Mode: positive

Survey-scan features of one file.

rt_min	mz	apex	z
6.01	362.891	2.6e4	-
6.01	88.953	1.6e4	-
6.02	520.341	1.1e5	1
6.02	544.338	3.0e4	1
6.02	104.106	2.9e4	1
6.02	279.647	1.9e4	2
6.10	81.521	2.0e4	-
6.12	369.350	1.9e4	-
6.14	424.342	1.7e4	1
6.17	496.339	6.5e4	1
6.22	480.309	2.0e4	1
6.24	840.567	3.8e4	1
6.24	332.331	1.7e4	1
6.25	796.541	9.6e4	1
6.26	478.321	4.6e4	1
6.26	752.515	2.2e5	1
6.26	757.469	3.2e4	1
6.27	269.210	6.1e4	-
6.27	313.236	2.5e5	1
6.28	708.487	3.8e5	1
6.28	357.260	6.0e4	1
6.28	713.441	5.9e4	1
6.28	454.292	2.9e4	-
6.29	335.278	3.3e4	1
6.30	664.462	5.5e5	1
6.30	669.418	8.8e4	1
6.30	664.725	1.9e4	1
6.31	496.567	5.2e4	1
6.31	580.291	4.1e4	-
6.31	309.624	1.8e4	2
6.32	496.339	1.2e6	1
6.32	620.435	7.6e5	1
6.32	267.648	1.2e5	2
6.32	518.322	9.0e4	1
6.32	104.106	8.4e4	1
6.32	620.690	3.1e4	1
6.32	603.409	1.7e4	-
6.32	276.654	1.6e4	-
6.32	625.394	1.1e5	1
6.33	559.383	2.2e4	-
6.34	576.409	7.9e5	1
6.34	581.367	1.4e5	1
6.34	576.655	3.5e4	1
6.35	515.358	2.7e4	-
6.35	365.135	2.2e4	1
6.35	532.387	6.5e5	1
6.35	537.342	1.7e5	1
6.35	532.618	2.5e4	1
6.37	488.357	3.8e5	1
6.37	493.312	2.5e5	1
6.37	471.330	3.3e4	-
6.37	421.233	4.1e4	1
6.38	449.289	2.6e5	1
6.38	444.332	1.7e5	1
6.38	427.306	4.0e4	-
6.38	383.278	2.7e4	1
6.39	405.261	2.6e5	1
6.39	361.235	1.7e5	1
6.39	400.341	7.4e4	1
6.39	332.332	5.2e4	1
6.39	317.208	2.1e4	1
6.45	480.309	3.4e4	1
6.47	522.355	1.4e5	1
6.48	438.297	1.6e5	1
6.48	104.107	2.9e4	1
6.49	426.359	8.4e4	1
6.51	84.961	6.9e5	-
6.51	298.046	2.5e4	-
6.51	88.954	1.8e4	-
6.52	312.146	3.2e4	1
6.52	374.067	1.7e4	1
6.53	480.312	1.8e4	1
6.55	383.206	1.3e5	1
6.56	411.094	2.4e4	1
6.62	464.315	8.3e4	1
6.64	854.579	2.7e4	1
6.65	358.367	7.2e4	1
6.66	810.555	4.4e4	1
6.68	766.529	6.7e4	1
6.70	722.504	8.8e4	1
6.70	371.275	4.9e4	1
6.70	305.269	2.6e4	1
6.70	349.295	2.2e4	-
6.71	327.252	3.5e5	1
6.71	283.223	7.9e4	1
6.72	283.227	8.1e4	-
6.72	678.480	1.0e5	1
6.72	464.315	6.3e4	-
6.73	683.433	1.6e4	1
6.75	634.453	1.1e5	1
6.75	639.407	1.8e4	1
6.77	590.426	1.1e5	1
6.77	595.381	2.0e4	1
6.78	551.354	2.3e4	1
6.79	546.401	9.0e4	1
6.81	502.374	5.3e4	1
6.81	507.330	3.1e4	1
6.82	358.197	5.1e4	-
6.82	463.302	3.3e4	-
6.82	458.347	2.8e4	1
6.83	359.203	3.3e4	1
6.83	419.277	3.7e4	1
6.84	375.251	2.1e4	1
6.86	360.362	2.6e4	1
6.88	428.373	4.7e4	1
6.91	524.372	2.3e4	1
6.93	454.388	2.4e4	1
7.01	84.961	6.3e5	-
7.02	425.215	1.2e5	1
7.03	482.326	1.6e5	1
7.03	504.306	2.0e4	1
7.06	524.372	5.9e5	1
7.06	546.353	8.0e4	1
7.06	104.108	6.3e4	1
7.06	281.666	3.7e4	2
7.06	524.607	2.2e4	-
7.23	466.328	2.2e5	1
7.27	485.112	2.5e4	1
7.46	329.246	3.2e4	1
7.47	329.250	3.2e4	1
7.50	256.263	1.9e4	1
7.51	214.921	7.4e5	-
7.51	84.961	5.9e5	-
7.56	719.423	2.3e6	1
7.56	735.398	5.5e5	1
7.56	719.696	1.1e5	1
7.56	714.469	1.1e5	1
7.56	473.193	7.7e4	1
7.56	719.910	3.7e4	1
7.56	307.127	2.5e4	1
7.56	720.042	1.7e4	1
7.57	742.498	1.7e5	1
7.58	717.409	5.5e5	1
7.58	259.170	2.1e4	1
7.58	717.682	1.6e4	-
7.59	305.248	1.9e5	1
7.59	733.380	6.2e4	1
7.59	740.485	2.9e4	1
7.59	343.194	2.7e4	1
7.59	361.166	2.7e4	1
7.59	287.236	1.5e4	1
7.60	270.279	2.1e4	-
7.61	715.391	2.7e4	1
7.62	282.281	3.4e4	1
7.63	282.277	3.1e4	-
7.65	368.426	6.4e4	1
7.66	376.319	8.9e4	1
7.67	354.336	2.0e4	1
7.68	731.540	2.1e4	-
7.69	806.564	1.1e5	1
7.69	756.551	1.0e5	1
7.69	337.168	3.8e4	1
7.69	263.237	3.5e4	1
7.70	828.550	6.1e4	1
7.70	730.538	6.4e4	-
7.70	752.521	4.3e4	1
7.73	427.357	1.7e4	-
7.74	485.359	8.1e4	1
7.79	282.222	6.1e4	1
7.83	705.583	1.5e4	-
7.84	512.501	2.5e4	1
7.85	90.508	3.4e4	-
7.90	703.572	1.3e5	1
7.91	139.989	1.0e5	-
7.91	141.984	3.7e4	-
7.92	725.554	1.3e5	1
7.94	748.524	2.2e4	-
7.94	184.986	1.6e4	-
7.96	698.527	2.0e4	-
7.98	697.523	6.1e4	-
7.99	675.542	7.1e4	1
8.01	125.987	2.7e4	-
8.01	284.296	1.6e4	-
8.03	406.329	1.1e5	1
8.03	338.342	8.0e4	1
8.03	279.092	2.3e4	1
8.08	540.535	1.8e4	1
8.08	786.599	6.4e4	-
8.08	746.600	4.6e4	-
8.08	780.549	3.9e4	-
8.09	830.566	2.2e5	1
8.09	832.578	8.2e4	1
8.09	778.534	6.9e4	1
8.09	794.598	2.3e4	1
8.09	808.582	3.5e5	1
8.09	834.593	2.9e4	1
8.09	702.557	2.2e4	-
8.10	768.582	5.3e4	1
8.10	723.539	5.1e4	1
8.10	197.173	2.0e4	-
8.10	787.602	2.0e4	-
8.10	770.591	1.7e4	-
8.11	701.559	4.8e4	-
8.11	747.606	1.8e4	-
8.13	760.582	1.0e5	-
8.14	198.185	6.0e4	-
8.15	766.545	2.6e4	1
8.16	804.549	3.6e5	1
8.17	196.171	2.0e5	-
8.17	782.851	1.8e4	1
8.18	782.570	6.2e5	1
8.18	761.585	3.6e4	-
8.21	310.309	1.8e5	1
8.23	284.295	2.7e4	1
8.23	473.300	1.8e4	1
8.24	744.564	2.6e4	1
8.29	336.326	2.9e4	1
8.46	766.568	2.5e4	1
8.47	708.506	2.3e4	1
8.48	663.453	2.8e4	-
8.48	688.534	2.2e4	1
8.50	644.508	2.7e4	1
8.50	649.464	1.5e4	1
8.52	605.437	2.7e4	1
8.52	600.483	2.4e4	1
8.52	781.552	1.9e4	-
8.52	561.412	3.2e4	1
8.52	517.386	2.2e4	1
8.52	556.457	1.9e4	1
8.60	413.266	3.4e5	1
8.60	784.582	1.3e5	1
8.60	391.283	5.7e4	1
8.65	807.569	2.4e4	-
8.65	780.551	5.0e4	-
8.65	754.534	3.8e4	1
8.66	758.567	1.1e5	1
8.66	732.555	9.0e4	1
8.75	234.040	1.8e4	-
8.75	338.342	1.8e6	1
8.75	321.315	3.5e4	1
8.75	338.673	3.5e4	1
8.92	520.509	2.5e4	1
9.00	304.304	3.6e4	-
9.46	429.373	1.7e4	1
9.50	284.298	1.8e4	-
9.52	125.084	1.8e4	-
9.56	553.390	1.7e5	1
9.56	531.409	7.8e4	-
9.56	532.405	2.2e4	1
10.00	209.203	2.0e4	-
10.21	429.373	2.4e5	1
10.50	216.920	2.0e4	-
10.53	124.086	2.6e5	-
10.53	125.085	1.9e4	-
10.56	102.126	5.7e4	1
10.58	144.982	1.9e6	1
10.58	103.956	1.0e6	1
10.58	493.312	7.9e4	1
10.58	537.341	7.5e4	1
10.58	581.367	6.2e4	1
10.58	449.288	5.9e4	1
10.58	405.261	4.4e4	1
10.58	625.392	4.0e4	1
10.58	147.103	3.9e4	-
10.58	413.266	3.6e4	1
10.58	106.057	2.3e4	-
10.59	118.121	2.8e4	-
10.59	669.419	2.3e4	1
10.59	165.112	2.2e4	-
10.59	158.963	2.2e4	-
10.59	850.557	8.1e5	1
10.59	876.569	3.0e5	1
10.59	848.541	2.2e5	1
10.59	878.582	1.0e5	1
10.59	793.553	6.2e4	-
10.59	822.530	5.7e4	1
10.59	874.555	5.5e4	1
10.59	430.913	4.4e4	-
10.59	783.071	3.5e4	-
10.59	261.130	3.3e4	-
10.59	305.156	2.7e4	-
10.59	362.925	2.5e4	-
10.59	702.861	1.7e4	-
10.59	524.273	1.6e4	-
10.60	782.568	2.3e6	1
10.60	808.582	1.3e6	1
10.60	780.551	1.0e6	1
10.60	725.554	9.5e5	1
10.60	806.569	3.5e5	1
10.60	139.987	3.2e5	-
10.60	832.580	2.3e5	1
10.60	798.541	2.1e5	-
10.60	768.575	1.9e5	1
10.60	754.537	1.8e5	1
10.60	834.592	1.2e5	1
10.60	756.551	1.1e5	-
10.60	141.982	1.1e5	-
10.60	782.851	1.1e5	-
10.60	766.569	6.0e4	-
10.60	723.497	4.1e4	-
10.60	349.182	4.0e4	1
10.60	818.596	3.2e4	-
10.60	825.555	3.1e4	-
10.60	816.585	2.0e4	-
10.60	810.596	8.5e5	1
10.60	794.598	1.1e5	1
10.60	836.612	6.9e4	1
10.60	804.553	4.2e4	1
10.60	344.874	3.5e4	-
10.60	239.966	3.5e4	-
10.60	764.546	3.2e4	1
10.60	474.833	2.6e4	-
10.60	761.083	2.2e4	-
10.60	273.914	2.0e4	-
10.60	494.810	2.0e4	-
10.60	842.525	1.9e4	1
10.60	198.939	1.8e4	-
10.60	830.563	1.7e4	-
10.61	760.586	5.8e6	1
10.61	758.567	2.8e6	1
10.61	786.600	2.3e6	1
10.61	703.578	1.4e6	1
10.61	784.580	9.6e5	1
10.61	788.615	7.9e5	1
10.61	732.555	4.8e5	1
10.61	746.594	3.6e5	1
10.61	399.768	2.8e5	2
10.61	734.567	2.4e5	1
10.61	371.264	2.3e5	2
10.61	478.330	2.2e5	1
10.61	214.918	2.1e5	1
10.61	760.864	1.9e5	1
10.61	772.613	1.8e5	1
10.61	398.762	1.7e5	2
10.61	412.776	1.3e5	2
10.61	744.585	1.3e5	1
10.61	504.344	1.2e5	1
10.61	724.524	1.2e5	-
10.61	742.547	1.0e5	-
10.61	750.540	1.0e5	1
10.61	758.849	9.9e4	-
10.61	814.634	9.3e4	1
10.61	796.622	8.3e4	1
10.61	770.607	6.6e4	1
10.61	706.538	6.0e4	1
10.61	413.783	6.0e4	2
10.61	411.770	6.0e4	2
10.61	786.887	4.9e4	-
10.61	813.685	4.6e4	-
10.61	506.358	4.4e4	1
10.61	778.552	4.0e4	-
10.61	718.573	3.9e4	1
10.61	392.777	3.9e4	-
10.61	391.774	3.8e4	2
10.61	424.776	3.7e4	2
10.61	779.557	3.5e4	2
10.61	321.210	3.5e4	-
10.61	822.636	3.3e4	1
10.61	385.753	3.2e4	2
10.61	232.927	3.1e4	-
10.61	464.749	3.0e4	2
10.61	703.844	3.0e4	-
10.61	319.192	3.0e4	-
10.61	751.049	3.0e4	-
10.61	372.271	2.7e4	-
10.61	791.558	2.6e4	2
10.61	405.789	2.5e4	2
10.61	390.751	2.4e4	-
10.61	463.741	2.3e4	-
10.61	764.057	2.1e4	1
10.61	404.784	2.1e4	-
10.61	386.761	1.9e4	-
10.61	700.526	1.8e4	1
10.61	750.044	1.8e4	-
10.61	477.756	1.5e4	-
10.61	752.557	6.0e4	-
10.61	184.072	4.9e4	-
10.61	601.518	3.5e4	1
10.61	702.544	3.4e4	-
10.61	627.536	2.9e4	1
10.61	575.505	2.6e4	1
10.61	381.742	2.4e4	2
10.61	343.284	2.2e4	2
10.61	603.533	2.2e4	1
10.61	731.599	2.0e4	-
10.61	394.748	1.7e4	2
10.61	395.756	1.6e4	2
10.62	271.916	7.6e4	-
10.62	230.889	7.1e4	-
10.62	407.755	2.6e4	-
10.62	247.894	2.2e4	-
10.62	379.250	2.1e4	2
10.62	347.817	1.7e4	-
10.62	100.956	1.7e4	-
10.62	248.900	1.6e4	-
10.62	98.960	4.6e4	-
10.62	287.888	3.2e4	-
10.63	137.987	1.2e5	1
10.63	165.985	2.9e4	-
10.63	163.989	2.6e4	-
10.63	96.960	6.2e4	-
10.63	241.884	3.0e4	-
10.63	124.956	1.6e4	-
10.64	172.955	5.5e4	-
10.64	230.138	4.2e4	1
10.64	131.928	3.0e4	-
10.64	174.951	2.4e4	-
10.64	113.962	3.5e5	1
10.64	142.976	2.4e4	-
10.64	90.506	2.0e4	-
